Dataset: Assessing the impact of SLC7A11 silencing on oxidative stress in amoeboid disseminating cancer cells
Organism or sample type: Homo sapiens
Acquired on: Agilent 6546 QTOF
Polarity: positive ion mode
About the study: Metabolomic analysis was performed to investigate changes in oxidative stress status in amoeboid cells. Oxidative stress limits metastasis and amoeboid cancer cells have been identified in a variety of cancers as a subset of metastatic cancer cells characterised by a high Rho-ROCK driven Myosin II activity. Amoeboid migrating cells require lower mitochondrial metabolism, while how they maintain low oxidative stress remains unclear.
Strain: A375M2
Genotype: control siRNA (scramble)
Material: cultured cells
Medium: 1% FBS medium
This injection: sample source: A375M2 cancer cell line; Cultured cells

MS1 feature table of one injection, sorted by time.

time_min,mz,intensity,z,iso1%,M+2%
0.45,437.234,2.6e3,-,-,-
0.47,648.751,6.6e3,-,-,-
0.47,321.872,6.1e3,-,-,-
0.47,840.679,4.3e3,-,-,-
0.47,122.913,3.4e3,-,-,-
0.47,240.967,3.4e3,-,-,-
0.47,884.639,3.1e3,-,-,-
0.47,466.781,2.7e3,-,-,-
0.47,527.790,2.6e3,-,-,-
0.49,197.923,6.8e3,-,-,-
0.49,632.787,5.3e3,-,-,-
0.49,288.840,5.2e3,-,-,-
0.49,923.003,4.3e3,-,-,-
0.49,808.740,3.8e3,-,-,-
0.49,830.728,3.6e3,-,-,-
0.49,1016.641,3.3e3,-,-,-
0.49,315.964,3.0e3,-,-,-
0.50,648.759,5.8e3,-,-,-
0.50,824.713,5.6e3,-,-,-
0.50,206.928,5.4e3,-,-,-
0.50,818.699,5.2e3,-,-,-
0.50,205.912,4.8e3,-,-,-
0.50,456.826,4.5e3,-,-,-
0.50,394.839,4.3e3,-,-,-
0.50,332.830,3.9e3,-,-,-
0.50,654.769,3.3e3,-,-,-
0.50,1038.621,3.1e3,-,-,-
0.50,862.659,3.1e3,-,-,-
0.50,594.847,2.9e3,-,-,-
0.50,416.834,2.8e3,-,-,-
0.50,616.814,2.6e3,-,-,-
0.50,628.751,2.5e3,-,-,-
0.52,418.869,5.0e3,-,-,-
0.52,1000.669,4.4e3,-,-,-
0.52,846.693,3.7e3,-,-,-
0.52,316.852,3.7e3,-,-,-
0.52,440.860,3.4e3,-,-,-
0.52,510.826,3.2e3,-,-,-
0.52,1022.649,3.1e3,-,-,-
0.52,508.818,2.7e3,-,-,-
0.52,589.811,2.6e3,-,-,-
0.54,314.877,5.5e3,-,-,-
0.54,414.853,4.7e3,-,-,-
0.54,612.782,4.7e3,-,-,-
0.54,984.709,4.6e3,-,-,-
0.54,616.823,3.6e3,-,-,-
0.54,994.656,3.6e3,-,-,-
0.54,804.708,3.5e3,-,-,-
0.54,421.834,3.4e3,-,-,-
0.54,1022.659,3.2e3,-,-,-
0.54,846.704,3.2e3,-,-,-
0.54,220.921,3.1e3,-,-,-
0.54,432.820,2.8e3,-,-,-
0.54,146.972,2.6e3,-,-,-
0.55,413.849,5.0e3,-,-,-
0.55,786.781,5.0e3,-,-,-
0.55,1000.678,4.5e3,-,-,-
0.55,984.717,4.5e3,-,-,-
0.55,313.884,4.1e3,-,-,-
0.55,402.860,3.9e3,-,-,-
0.55,1000.690,3.6e3,-,-,-
0.55,1160.665,3.5e3,-,-,-
0.55,539.396,3.1e3,-,-,-
0.55,420.838,3.1e3,-,-,-
0.55,241.964,2.9e3,-,-,-
0.55,401.860,2.7e3,-,-,-
0.57,808.750,5.1e3,-,-,-
0.57,127.072,4.6e3,-,-,-
0.57,788.745,4.5e3,-,-,-
0.57,516.810,4.1e3,-,-,-
0.57,101.950,4.0e3,-,-,-
0.57,994.668,3.4e3,-,-,-
0.57,1170.618,3.1e3,-,-,-
0.57,1006.697,3.0e3,-,-,-
0.57,619.767,2.5e3,-,-,-
0.59,207.923,5.9e3,-,-,-
0.59,978.691,5.5e3,-,-,-
0.59,596.816,4.9e3,-,-,-
0.59,409.853,4.6e3,-,-,-
0.59,107.962,4.0e3,-,-,-
0.59,302.900,3.9e3,-,-,-
0.59,1176.649,3.8e3,-,-,-
0.59,532.433,3.8e3,-,-,-
0.59,772.772,3.8e3,-,-,-
0.59,515.410,3.3e3,-,-,-
0.59,804.717,3.1e3,-,-,-
0.59,509.812,3.0e3,-,-,-
0.59,980.674,2.8e3,-,-,-
0.59,198.911,2.8e3,-,-,-
0.59,1100.757,2.8e3,-,-,-
0.60,1154.647,4.2e3,-,-,-
0.60,560.467,4.2e3,-,-,-
0.60,984.699,3.7e3,-,-,-
0.60,427.823,3.6e3,-,-,-
0.60,104.106,3.2e3,-,-,-
0.60,414.864,2.7e3,-,-,-
0.60,1144.700,2.6e3,-,-,-
0.60,401.866,2.6e3,-,-,-
0.62,942.748,4.6e3,-,-,-
0.62,396.828,4.3e3,-,-,-
0.62,401.850,3.7e3,-,-,-
0.62,1490.605,3.5e3,-,-,-
0.62,279.909,3.0e3,-,-,-
0.62,1352.588,2.5e3,-,-,-
0.64,100.075,6.2e3,-,-,-
0.64,490.840,4.6e3,-,-,-
0.64,1132.694,4.3e3,-,-,-
0.64,497.833,3.9e3,-,-,-
0.64,1300.660,3.8e3,-,-,-
0.64,772.785,3.6e3,-,-,-
0.64,200.093,3.5e3,-,-,-
0.64,509.817,3.4e3,-,-,-
0.64,1338.614,3.3e3,-,-,-
0.64,225.148,3.1e3,-,-,-
0.64,1332.609,3.0e3,-,-,-
0.64,489.845,2.6e3,-,-,-
0.64,1176.624,2.5e3,-,-,-
0.64,1512.614,2.5e3,-,-,-
0.64,1162.648,2.5e3,-,-,-
0.65,770.807,4.4e3,-,-,-
0.65,408.853,4.1e3,-,-,-
0.65,1124.694,3.5e3,-,-,-
0.65,554.858,3.1e3,-,-,-
0.65,964.722,3.0e3,-,-,-
0.65,532.425,2.9e3,-,-,-
0.65,1512.579,2.8e3,-,-,-
0.65,105.953,2.7e3,-,-,-
0.67,114.091,5.5e3,-,-,-
0.67,295.905,5.1e3,-,-,-
0.67,948.729,3.5e3,-,-,-
0.67,1506.562,3.5e3,-,-,-
0.67,1156.644,3.0e3,-,-,-
0.67,1644.594,3.0e3,-,-,-
0.67,102.091,2.8e3,-,-,-
0.67,1142.666,2.6e3,-,-,-
0.67,443.796,2.6e3,-,-,-
0.67,1232.741,2.5e3,-,-,-
0.69,964.708,4.6e3,-,-,-
0.69,180.941,4.5e3,-,-,-
0.69,1278.699,4.1e3,-,-,-
0.69,779.752,3.9e3,-,-,-
0.69,971.678,3.4e3,-,-,-
0.69,202.179,3.3e3,-,-,-
0.69,1470.612,3.1e3,-,-,-
0.69,788.753,3.1e3,-,-,-
0.69,1446.657,3.0e3,-,-,-
0.69,482.855,2.7e3,-,-,-
0.70,1666.562,3.2e3,-,-,-
0.70,258.916,2.8e3,-,-,-
0.70,1492.621,2.7e3,-,-,-
0.70,482.848,2.6e3,-,-,-
0.70,1124.722,2.6e3,-,-,-
0.72,178.950,4.4e3,-,-,-
0.72,1102.751,4.3e3,-,-,-
0.72,1109.683,3.7e3,-,-,-
0.72,1512.597,3.6e3,-,-,-
0.72,750.823,3.2e3,-,-,-
0.72,1270.717,3.1e3,-,-,-
0.72,1628.634,3.0e3,-,-,-
0.72,1688.548,2.9e3,-,-,-
0.72,1668.555,2.8e3,-,-,-
0.72,1476.608,2.5e3,-,-,-
0.74,1294.656,5.5e3,-,-,-
0.74,1278.686,5.2e3,-,-,-
0.74,551.867,5.0e3,-,-,-
0.74,757.763,4.6e3,-,-,-
0.74,1300.673,4.1e3,-,-,-
0.74,1147.637,3.8e3,-,-,-
0.74,1492.604,3.6e3,-,-,-
0.74,340.870,3.5e3,-,-,-
0.74,752.782,2.8e3,-,-,-
0.75,1468.635,6.0e3,-,-,-
0.75,1270.693,5.7e3,-,-,-
0.75,568.847,5.6e3,-,-,-
0.75,109.004,4.0e3,-,-,-
0.75,1454.652,3.7e3,-,-,-
0.75,1131.680,3.3e3,-,-,-
0.75,1131.667,3.1e3,-,-,-
0.75,236.148,3.0e3,-,-,-
0.75,1308.666,2.9e3,-,-,-
0.75,1668.560,2.7e3,-,-,-
0.77,110.939,6.2e3,-,-,-
0.77,757.772,4.6e3,-,-,-
0.77,795.717,4.5e3,-,-,-
0.77,1124.704,4.0e3,-,-,-
0.77,1430.698,3.7e3,-,-,-
0.77,1109.697,3.7e3,-,-,-
0.77,933.732,3.7e3,-,-,-
0.77,1298.702,3.5e3,-,-,-
0.77,1470.626,3.0e3,-,-,-
0.77,199.955,2.8e3,-,-,-
0.79,1254.728,6.0e3,-,-,-
0.79,1056.785,4.9e3,-,-,-
0.79,568.843,4.8e3,-,-,-
0.79,1468.659,4.8e3,-,-,-
0.79,1430.685,4.2e3,-,-,-
0.79,412.877,3.8e3,-,-,-
0.79,980.675,3.1e3,-,-,-
0.79,1476.630,2.7e3,-,-,-
0.80,619.755,4.8e3,-,-,-
0.80,140.957,4.7e3,-,-,-
0.80,1492.587,4.2e3,-,-,-
0.80,933.737,3.8e3,-,-,-
0.80,955.713,3.4e3,-,-,-
0.80,766.790,3.1e3,-,-,-
0.80,1682.539,2.9e3,1,51,-
0.80,1056.799,2.9e3,-,-,-
0.80,1430.712,2.7e3,-,-,-
0.82,338.882,4.6e3,-,-,-
0.82,1484.604,4.1e3,-,-,-
0.82,1330.619,4.1e3,-,-,-
0.82,946.775,3.9e3,-,-,-
0.82,287.916,3.7e3,-,-,-
0.82,553.858,3.2e3,-,-,-
0.82,765.774,2.7e3,-,-,-
0.84,178.975,6.3e3,-,-,-
0.84,1308.641,5.7e3,-,-,-
0.84,1140.668,4.7e3,-,-,-
0.84,772.778,4.2e3,-,-,-
0.84,376.919,4.1e3,-,-,-
0.84,1336.628,3.6e3,-,-,-
0.84,1147.647,3.5e3,-,-,-
0.84,1446.641,2.9e3,-,-,-
0.84,1484.622,2.9e3,-,-,-
0.84,1278.714,2.5e3,-,-,-
0.85,159.964,6.4e3,-,-,-
0.85,1118.710,5.7e3,-,-,-
0.85,1298.671,4.9e3,-,-,-
0.85,1254.747,4.6e3,-,-,-
0.85,904.808,3.7e3,-,-,-
0.85,570.835,3.4e3,-,-,-
0.87,160.964,5.2e3,-,-,-
0.87,1490.615,4.9e3,-,-,-
0.87,1506.578,4.1e3,-,-,-
0.87,1452.656,3.9e3,-,-,-
0.87,948.741,3.7e3,-,-,-
0.87,1666.580,3.1e3,-,-,-
0.87,582.811,3.1e3,-,-,-
0.87,1644.608,3.0e3,-,-,-
0.87,408.855,2.9e3,-,-,-
0.87,551.882,2.9e3,-,-,-
0.87,354.937,2.9e3,-,-,-
0.87,1232.748,2.5e3,-,-,-
0.89,414.849,6.1e3,-,-,-
0.89,567.847,5.3e3,-,-,-
0.89,1140.680,3.9e3,-,-,-
0.89,942.752,3.8e3,-,-,-
0.89,375.919,3.4e3,-,-,-
0.89,1124.715,3.0e3,-,-,-
0.89,314.877,2.7e3,-,-,-
0.89,165.031,2.7e3,-,-,-
0.89,589.807,2.5e3,-,-,-
0.90,1294.675,4.9e3,-,-,-
0.90,772.790,2.9e3,-,-,-
0.92,198.911,3.1e3,-,-,-
0.92,772.765,3.1e3,-,-,-
0.94,1314.652,6.4e3,-,-,-
0.94,1468.645,4.5e3,-,-,-
0.94,482.851,3.0e3,-,-,-
0.94,1454.669,2.5e3,-,-,-
0.95,766.784,5.2e3,-,-,-
0.95,603.789,4.8e3,-,-,-
0.95,962.753,3.8e3,-,-,-
0.95,220.944,3.6e3,-,-,-
0.95,1080.769,3.5e3,-,-,-
0.95,420.088,2.9e3,-,-,-
0.95,574.859,2.8e3,-,-,-
0.95,941.736,2.7e3,-,-,-
0.97,1276.707,6.5e3,-,-,-
0.97,946.762,6.5e3,-,-,-
0.97,551.873,3.9e3,-,-,-
0.97,1452.681,3.5e3,-,-,-
0.97,1528.559,2.8e3,-,-,-
0.99,1452.671,4.1e3,-,-,-
0.99,590.826,3.8e3,-,-,-
0.99,779.743,3.7e3,-,-,-
0.99,1534.571,3.2e3,-,-,-
0.99,924.009,3.1e3,-,-,-
0.99,566.894,2.9e3,-,-,-
0.99,1666.592,2.9e3,-,-,-
0.99,377.896,2.7e3,-,-,-
0.99,792.775,2.5e3,-,-,-
1.00,1122.742,4.6e3,-,-,-
1.00,180.939,4.3e3,-,-,-
1.00,112.955,3.7e3,-,-,-
1.00,1154.672,3.4e3,-,-,-
1.00,1474.644,3.2e3,-,-,-
1.00,376.923,3.0e3,-,-,-
1.00,387.834,2.6e3,-,-,-
1.02,394.838,4.2e3,-,-,-
1.02,1336.637,3.5e3,-,-,-
1.02,766.794,3.3e3,-,-,-
1.02,497.836,3.2e3,-,-,-
1.02,1322.651,2.9e3,-,-,-
1.02,114.054,2.8e3,-,-,-
1.02,314.880,2.6e3,-,-,-
1.02,1146.680,2.5e3,-,-,-
1.04,1298.687,4.2e3,-,-,-
1.04,420.859,3.8e3,-,-,-
1.04,1140.681,3.3e3,-,-,-
1.04,509.815,3.3e3,-,-,-
1.04,489.844,3.2e3,-,-,-
1.04,942.757,2.9e3,-,-,-
1.04,1109.696,2.9e3,-,-,-
1.05,1330.633,3.5e3,-,-,-
1.05,1506.595,3.3e3,-,-,-
1.05,405.858,3.2e3,-,-,-
1.05,1320.675,3.0e3,-,-,-
1.05,597.798,2.9e3,-,-,-
1.07,750.814,4.5e3,-,-,-
1.07,904.793,4.3e3,-,-,-
1.07,1308.641,4.2e3,-,-,-
1.07,1132.698,3.3e3,-,-,-
1.07,1688.561,2.9e3,-,-,-
1.07,964.736,2.9e3,-,-,-
1.07,1308.663,2.7e3,-,-,-
1.09,1276.709,5.1e3,-,-,-
1.09,1278.693,3.8e3,-,-,-
1.09,1122.708,3.8e3,-,-,-
1.09,1254.746,3.5e3,-,-,-
1.09,199.956,3.1e3,-,-,-
1.09,128.070,2.9e3,-,-,-
1.09,1056.792,2.7e3,-,-,-
1.09,466.328,2.6e3,-,-,-
1.09,765.785,2.5e3,-,-,-
1.10,120.953,5.7e3,-,-,-
1.10,1316.656,3.1e3,-,-,-
1.10,1316.639,3.1e3,-,-,-
1.10,1336.653,3.0e3,-,-,-
1.10,946.787,2.9e3,-,-,-
1.10,1320.666,2.8e3,-,-,-
1.12,880.823,3.7e3,-,-,-
1.12,948.745,3.6e3,-,-,-
1.12,1352.605,3.5e3,-,-,-
1.12,1270.701,3.4e3,-,-,-
1.12,616.821,3.0e3,-,-,-
1.12,501.823,2.8e3,-,-,-
1.12,766.801,2.7e3,-,-,-
1.14,1122.727,5.7e3,-,-,-
1.14,596.824,4.7e3,-,-,-
1.14,1512.606,3.2e3,-,-,-
1.14,1474.659,2.8e3,-,-,-
1.14,948.755,2.6e3,-,-,-
1.14,1170.617,2.5e3,-,-,-
1.14,1682.554,2.5e3,-,-,-
1.15,1118.709,3.4e3,-,-,-
1.15,570.839,3.0e3,-,-,-
1.15,1528.565,2.7e3,-,-,-
1.15,1330.597,2.6e3,-,-,-
1.17,508.003,5.1e3,-,-,-
1.17,122.054,4.2e3,-,-,-
1.17,964.708,4.1e3,-,-,-
1.17,792.791,3.6e3,-,-,-
1.17,1000.687,3.2e3,-,-,-
1.17,396.835,2.8e3,-,-,-
1.17,1298.710,2.6e3,-,-,-
1.19,964.727,3.3e3,-,-,-
1.19,358.894,2.5e3,-,-,-
1.20,1154.657,4.9e3,-,-,-
1.20,978.704,4.9e3,-,-,-
1.20,1160.672,3.9e3,-,-,-
1.20,1298.693,3.3e3,-,-,-
1.20,104.940,2.7e3,-,-,-
1.20,1000.658,2.6e3,-,-,-
1.20,401.865,2.5e3,-,-,-
1.22,508.000,5.1e3,-,-,-
1.22,1000.675,3.9e3,-,-,-
1.22,779.751,3.5e3,-,-,-
1.22,1144.714,3.2e3,-,-,-
1.22,1182.647,3.2e3,-,-,-
1.22,200.956,3.2e3,-,-,-
1.22,750.812,2.9e3,-,-,-
1.22,1198.620,2.7e3,-,-,-
1.22,1506.588,2.6e3,-,-,-
1.22,1094.758,2.5e3,-,-,-
1.24,1176.636,3.5e3,-,-,-
1.24,1154.630,2.5e3,-,-,-
1.24,240.966,2.5e3,-,-,-
1.25,427.827,5.5e3,-,-,-
1.25,926.778,3.9e3,-,-,-
1.25,968.748,3.4e3,-,-,-
1.25,924.013,3.0e3,-,-,-
1.25,1080.752,2.7e3,-,-,-
1.25,923.999,2.6e3,-,-,-
1.27,1116.723,5.6e3,-,-,-
1.27,130.949,3.2e3,-,-,-
1.27,824.725,2.9e3,-,-,-
1.27,490.846,2.9e3,-,-,-
1.27,497.839,2.6e3,-,-,-
1.27,994.660,2.5e3,-,-,-
1.29,354.859,5.0e3,-,-,-
1.29,1132.688,4.3e3,-,-,-
1.29,772.766,3.8e3,-,-,-
1.29,1122.710,3.3e3,-,-,-
1.29,1144.704,3.2e3,-,-,-
1.29,229.096,2.6e3,-,-,-
1.30,581.818,4.1e3,-,-,-
1.30,984.728,3.6e3,-,-,-
1.30,772.779,3.2e3,-,-,-
1.30,589.815,3.1e3,-,-,-
